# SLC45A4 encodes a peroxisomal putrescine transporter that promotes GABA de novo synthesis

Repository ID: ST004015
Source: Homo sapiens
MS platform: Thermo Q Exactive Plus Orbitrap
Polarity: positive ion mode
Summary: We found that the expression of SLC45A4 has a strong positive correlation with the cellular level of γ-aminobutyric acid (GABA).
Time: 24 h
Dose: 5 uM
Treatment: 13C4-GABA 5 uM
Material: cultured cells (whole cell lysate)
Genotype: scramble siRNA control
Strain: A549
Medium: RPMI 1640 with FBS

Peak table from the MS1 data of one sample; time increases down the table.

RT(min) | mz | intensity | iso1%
6.19 | 330.818 | 2.4e5 | -
6.19 | 424.281 | 2.2e5 | 26
6.19 | 180.871 | 1.9e5 | -
6.19 | 336.889 | 1.7e5 | -
6.19 | 274.909 | 1.5e5 | -
6.19 | 378.785 | 1.4e5 | -
6.19 | 376.805 | 1.3e5 | -
6.19 | 139.914 | 1.3e5 | -
6.19 | 192.906 | 1.0e5 | -
6.19 | 434.828 | 1.0e5 | -
6.19 | 198.950 | 9.0e4 | -
6.19 | 532.805 | 8.7e4 | -
6.19 | 278.086 | 8.2e4 | -
6.19 | 412.763 | 7.8e4 | -
6.19 | 320.892 | 7.5e4 | -
6.19 | 219.946 | 6.8e4 | -
6.19 | 478.741 | 6.5e4 | -
6.19 | 612.816 | 4.9e4 | -
6.19 | 172.979 | 4.8e4 | -
6.19 | 206.006 | 4.5e4 | -
6.19 | 348.156 | 3.4e4 | -
6.19 | 84.912 | 3.3e4 | -
6.19 | 436.827 | 3.1e4 | -
6.19 | 107.120 | 2.2e5 | -
6.19 | 267.107 | 2.1e5 | -
6.19 | 474.905 | 2.0e5 | -
6.19 | 528.847 | 1.5e5 | -
6.19 | 276.850 | 1.5e5 | -
6.19 | 272.044 | 1.4e5 | -
6.19 | 249.052 | 1.2e5 | -
6.19 | 474.763 | 1.1e5 | -
6.19 | 534.784 | 8.6e4 | -
6.19 | 115.619 | 8.0e4 | -
6.19 | 448.872 | 6.9e4 | -
6.19 | 472.803 | 6.5e4 | -
6.19 | 180.974 | 5.4e4 | -
6.19 | 166.950 | 4.9e4 | -
6.19 | 474.782 | 4.4e4 | -
6.19 | 396.899 | 4.3e4 | -
6.19 | 434.847 | 4.2e4 | -
6.19 | 144.654 | 3.8e4 | -
6.19 | 317.923 | 3.6e4 | -
6.19 | 370.753 | 3.4e4 | -
6.20 | 374.808 | 2.8e5 | -
6.20 | 144.047 | 1.4e5 | -
6.20 | 269.039 | 1.4e5 | -
6.20 | 438.787 | 1.3e5 | -
6.20 | 112.896 | 1.2e5 | -
6.20 | 266.151 | 1.1e5 | -
6.20 | 409.270 | 1.1e5 | 29
6.20 | 329.061 | 1.1e5 | -
6.20 | 436.808 | 8.5e4 | -
6.20 | 411.876 | 8.1e4 | -
6.20 | 243.099 | 7.5e4 | -
6.20 | 276.867 | 7.0e4 | -
6.20 | 245.114 | 5.2e4 | -
6.20 | 369.914 | 4.9e4 | -
6.20 | 287.125 | 4.4e4 | -
6.20 | 536.783 | 3.8e4 | -
6.20 | 321.130 | 3.7e4 | -
6.20 | 710.792 | 3.4e4 | -
6.20 | 338.831 | 2.4e5 | -
6.20 | 129.649 | 8.5e4 | -
6.20 | 430.243 | 6.9e4 | -
6.20 | 266.109 | 6.0e4 | -
6.20 | 255.951 | 3.5e4 | -
6.20 | 293.114 | 3.3e4 | -
6.21 | 329.208 | 1.3e5 | -
6.21 | 196.961 | 9.0e4 | -
6.21 | 352.893 | 7.3e4 | -
6.21 | 136.991 | 7.1e4 | -
6.21 | 160.161 | 5.2e4 | -
6.21 | 158.096 | 4.9e4 | -
6.21 | 578.697 | 4.2e4 | -
6.21 | 414.743 | 7.6e4 | -
6.21 | 338.849 | 6.9e4 | -
6.21 | 192.966 | 6.1e4 | -
6.21 | 160.133 | 5.0e4 | -
6.22 | 231.254 | 1.4e5 | -
6.22 | 316.785 | 1.1e5 | -
6.22 | 232.810 | 9.5e4 | -
6.22 | 536.764 | 8.7e4 | -
6.22 | 440.785 | 6.9e4 | -
6.22 | 130.123 | 6.0e4 | -
6.22 | 475.907 | 5.1e4 | -
6.22 | 226.072 | 4.1e4 | -
6.22 | 217.083 | 3.9e4 | -
6.22 | 159.659 | 1.9e5 | -
6.22 | 476.743 | 1.3e5 | -
6.22 | 638.698 | 1.3e5 | -
6.22 | 322.891 | 5.1e4 | -
6.22 | 316.226 | 3.1e4 | -
6.23 | 538.743 | 8.1e4 | -
6.23 | 190.055 | 6.8e4 | -
6.23 | 576.698 | 5.6e4 | -
6.23 | 287.088 | 3.7e4 | -
6.23 | 217.047 | 4.0e4 | -
6.23 | 416.741 | 3.5e4 | -
6.23 | 550.894 | 3.3e4 | -
6.24 | 266.018 | 3.5e4 | -
